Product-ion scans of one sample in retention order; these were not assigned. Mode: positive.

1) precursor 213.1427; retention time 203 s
127.0332: 13;
145.0418: 13;
172.9524: 9;
197.1135: 3;
213.1403: 100

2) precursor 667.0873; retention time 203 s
167.9985: 9;
279.0597: 7;
296.0323: 9;
402.9901: 12;
422.1372: 8;
423.0201: 10;
453.0141: 6;
474.8667: 12;
475.9839: 11;
477.1365: 7;
494.0019: 7;
498.9287: 4;
539.9835: 7;
540.0201: 4;
556.9375: 8;
558.0226: 10;
564.9342: 7;
622.0279: 100;
623.0145: 10;
663.8308: 8

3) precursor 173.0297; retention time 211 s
131.9261: 100;
131.9835: 5;
150.0129: 36

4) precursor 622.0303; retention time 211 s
222.9143: 3;
227.9342: 5;
229.9186: 3;
248.9159: 7;
250.9279: 3;
255.1739: 3;
267.9354: 3;
269.9398: 5;
286.9996: 4;
287.9409: 4;
290.9407: 3;
309.9520: 3;
331.9478: 4;
352.9550: 3;
370.9496: 4;
380.8026: 3;
393.9869: 5;
415.9724: 4;
444.0381: 3;
468.7392: 4;
475.9964: 6;
477.9887: 4;
522.9574: 3;
540.0134: 12;
541.0112: 3;
546.7548: 3;
565.2218: 3;
622.0334: 100

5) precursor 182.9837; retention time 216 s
97.9707: 26;
141.9590: 79;
155.9787: 27;
159.9726: 100

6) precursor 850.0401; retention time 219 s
175.9976: 22;
228.1160: 67;
286.9457: 22;
294.9834: 28;
299.9328: 20;
404.9338: 25;
436.7283: 22;
496.2261: 17;
546.9249: 25;
563.9514: 32;
565.0170: 19;
584.9653: 19;
657.9013: 5;
684.7520: 18;
718.8745: 29;
745.9479: 17;
747.2623: 17;
755.6901: 8;
764.9239: 31;
792.1399: 22;
808.0064: 100;
808.9921: 15;
847.8528: 21;
850.0499: 49

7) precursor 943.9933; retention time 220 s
228.1161: 8;
313.0624: 5;
421.1466: 6;
496.8655: 7;
567.8388: 7;
581.7839: 7;
613.0114: 7;
617.1075: 5;
652.9156: 6;
721.9668: 7;
820.7295: 8;
874.0571: 9;
886.2258: 8;
886.9240: 4;
926.0666: 6;
931.7555: 4;
943.9913: 100

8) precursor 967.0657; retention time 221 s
677.9822: 7;
790.0000: 13;
922.0146: 100;
923.0056: 24;
924.0181: 5

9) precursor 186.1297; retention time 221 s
100.9315: 8;
115.0593: 12;
127.0959: 12;
142.9588: 6;
145.1042: 26;
145.9276: 8;
158.1194: 11;
163.1145: 100;
163.9664: 9;
181.1221: 13;
181.9510: 7

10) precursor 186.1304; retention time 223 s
114.9744: 7;
127.0788: 6;
127.0950: 8;
130.0825: 6;
145.1064: 9;
145.1676: 8;
145.9342: 7;
146.1103: 7;
158.1136: 5;
161.9738: 4;
163.0827: 5;
163.1154: 100;
163.9455: 7;
164.1261: 15;
182.1241: 6;
186.1312: 26

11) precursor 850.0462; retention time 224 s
221.1141: 23;
521.9211: 14;
543.9802: 20;
554.1273: 19;
563.9667: 10;
572.9213: 15;
579.8372: 11;
583.9865: 20;
635.9714: 10;
639.0037: 16;
655.9911: 12;
675.9753: 29;
768.8309: 9;
769.9730: 12;
804.3707: 5;
808.0016: 100;
808.0510: 26;
808.1270: 12;
809.0185: 11;
811.3722: 10;
817.0085: 16;
831.9611: 11;
850.0489: 35

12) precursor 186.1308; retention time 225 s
84.9558: 12;
89.0409: 12;
128.0955: 14;
142.9615: 10;
145.1038: 32;
157.0910: 14;
163.1166: 100;
163.9387: 12;
164.1153: 8;
186.1285: 90

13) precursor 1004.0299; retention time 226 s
529.6837: 4;
597.6575: 6;
656.0162: 8;
757.1199: 5;
773.9556: 13;
790.9327: 4;
856.7392: 7;
878.7132: 7;
883.1566: 4;
883.7070: 6;
889.7885: 13;
922.0107: 5;
940.8718: 5;
943.9993: 100;
944.9633: 7;
945.0154: 9;
946.0220: 8;
949.5998: 3

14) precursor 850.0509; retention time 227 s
328.1719: 24;
341.0179: 30;
349.0256: 11;
436.2014: 14;
437.9226: 10;
523.9583: 18;
537.2926: 5;
543.9601: 13;
604.3392: 22;
617.8998: 22;
635.9451: 19;
646.8763: 15;
675.9874: 9;
694.9334: 14;
722.3557: 14;
758.5865: 11;
768.8056: 17;
791.8920: 11;
793.0898: 9;
793.6316: 9;
807.9949: 100;
808.1206: 13;
808.9973: 15;
809.0255: 20;
810.0060: 7;
813.1082: 11;
813.1536: 14;
850.0422: 18

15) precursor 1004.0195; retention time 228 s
399.8135: 13;
570.9050: 11;
601.8052: 13;
648.6901: 9;
653.0253: 7;
658.7021: 7;
674.0223: 11;
687.7534: 6;
689.0329: 11;
708.6321: 10;
785.4512: 21;
799.9067: 11;
843.7103: 9;
846.0052: 6;
851.8616: 11;
869.9334: 7;
890.9307: 16;
895.9210: 11;
927.6462: 16;
943.9885: 100;
944.9869: 18;
948.4486: 6;
950.6140: 10;
957.7471: 5

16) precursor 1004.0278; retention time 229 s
323.2510: 3;
369.3647: 6;
382.8307: 6;
477.0482: 6;
534.7668: 6;
599.7698: 8;
620.9159: 6;
662.7322: 6;
680.0191: 13;
762.0798: 6;
790.2010: 5;
814.8068: 10;
824.5969: 5;
897.2209: 13;
902.6273: 4;
922.0720: 5;
930.0903: 8;
943.9828: 100;
944.9965: 30;
969.8615: 6

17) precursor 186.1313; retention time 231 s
99.0647: 15;
127.0933: 12;
131.9739: 22;
144.9902: 14;
145.1059: 34;
146.1046: 25;
163.1174: 100;
163.1695: 17;
163.9392: 22;
164.1145: 42;
181.1290: 46;
186.1303: 61

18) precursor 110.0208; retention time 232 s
89.5065: 40;
96.0097: 20;
98.5118: 100;
99.4258: 12;
99.5136: 22

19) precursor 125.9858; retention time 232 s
84.9415: 35;
84.9591: 100;
99.0763: 5;
109.0258: 15;
122.0227: 39

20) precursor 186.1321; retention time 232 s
75.0247: 15;
107.0486: 18;
127.0912: 7;
127.0994: 11;
128.9507: 11;
145.1013: 64;
149.1213: 13;
163.1142: 100;
163.9341: 14;
164.1149: 24;
166.1204: 20;
168.0997: 16;
181.1183: 16;
182.1199: 13;
184.0450: 6

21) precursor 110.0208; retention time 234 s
87.0027: 49;
90.0071: 76;
99.0089: 12;
110.0190: 100

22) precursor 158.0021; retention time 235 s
86.9356: 21;
106.9921: 23;
107.0266: 15;
116.9764: 53;
117.9312: 22;
148.0122: 22;
158.0025: 100

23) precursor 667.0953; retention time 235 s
289.9384: 15;
337.0995: 4;
341.8236: 11;
368.1115: 7;
381.0096: 6;
383.1561: 7;
386.8180: 7;
416.9304: 8;
451.0678: 6;
461.2281: 5;
461.7887: 5;
485.0395: 13;
499.7659: 10;
501.8053: 7;
530.7849: 7;
536.0618: 10;
540.0054: 11;
544.7203: 7;
558.0059: 9;
618.8848: 10;
622.0380: 100;
622.9393: 8;
623.0571: 7;
623.1983: 7;
624.0391: 9;
624.6967: 5;
651.0817: 4

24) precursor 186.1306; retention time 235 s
127.0912: 11;
127.1123: 10;
128.0899: 6;
143.9569: 7;
145.1032: 46;
163.1152: 69;
164.1063: 5;
164.1308: 10;
165.0009: 4;
169.0807: 8;
181.1276: 15;
186.1286: 100

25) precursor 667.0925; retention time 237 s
205.9948: 10;
227.0754: 9;
232.9205: 7;
257.9694: 6;
288.9326: 12;
290.9581: 7;
349.9645: 11;
353.9159: 8;
422.9323: 15;
477.9969: 8;
478.8856: 8;
478.9731: 6;
537.9676: 11;
540.0208: 6;
550.8210: 14;
558.0174: 11;
569.3096: 14;
579.7765: 11;
593.0724: 11;
605.3381: 6;
616.5772: 5;
622.0316: 100;
622.2567: 7;
622.9665: 7;
623.0316: 13;
623.0683: 23;
624.0488: 13;
628.2122: 5

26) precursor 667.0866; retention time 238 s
287.9517: 11;
333.9426: 5;
393.9719: 8;
411.9874: 10;
423.1988: 7;
443.0697: 10;
475.9954: 7;
495.0055: 15;
540.8589: 8;
563.0217: 8;
572.1171: 10;
586.7324: 8;
608.9814: 7;
610.9972: 8;
622.0314: 100;
622.7739: 5;
622.9900: 7;
623.0217: 10;
623.2594: 4

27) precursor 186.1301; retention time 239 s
75.0270: 41;
99.0614: 25;
100.0654: 14;
111.0802: 8;
130.0834: 13;
144.9528: 16;
145.1030: 13;
147.0793: 12;
163.1133: 100;
164.1189: 12;
180.0216: 10;
181.1369: 5;
186.1313: 73

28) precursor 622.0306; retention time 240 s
225.9870: 3;
226.9193: 4;
229.9176: 3;
239.9817: 3;
270.9255: 4;
273.9327: 3;
288.9261: 3;
291.9417: 4;
298.0261: 3;
309.9502: 6;
329.9574: 3;
351.9549: 4;
393.9648: 10;
415.9629: 3;
433.8981: 3;
443.1640: 3;
455.9890: 6;
476.0149: 5;
477.9828: 5;
482.8254: 3;
488.8736: 3;
540.0009: 12;
542.7341: 3;
559.0082: 3;
564.7731: 3;
578.7802: 4;
596.4733: 3;
622.0322: 100

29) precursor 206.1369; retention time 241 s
102.0500: 13;
150.9710: 12;
186.9580: 17;
206.1360: 100

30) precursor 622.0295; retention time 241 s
169.9716: 5;
206.9753: 4;
228.9494: 8;
242.9436: 4;
247.0002: 7;
249.7711: 3;
291.8912: 5;
293.8259: 4;
294.9304: 5;
309.9596: 4;
322.9443: 4;
325.0382: 3;
328.9945: 3;
332.9565: 4;
347.7621: 4;
349.9611: 5;
352.9457: 4;
353.9513: 3;
373.9640: 4;
478.0023: 5;
530.6273: 3;
540.0099: 11;
541.0010: 4;
558.0068: 8;
558.9880: 4;
566.8470: 3;
619.0120: 3;
622.0272: 100

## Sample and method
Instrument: maXis
Method: C18 reverse phase, ESI positive, maXis
Run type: blank
Title: Children Saliva
Tags: Saliva Childhood Caries Health
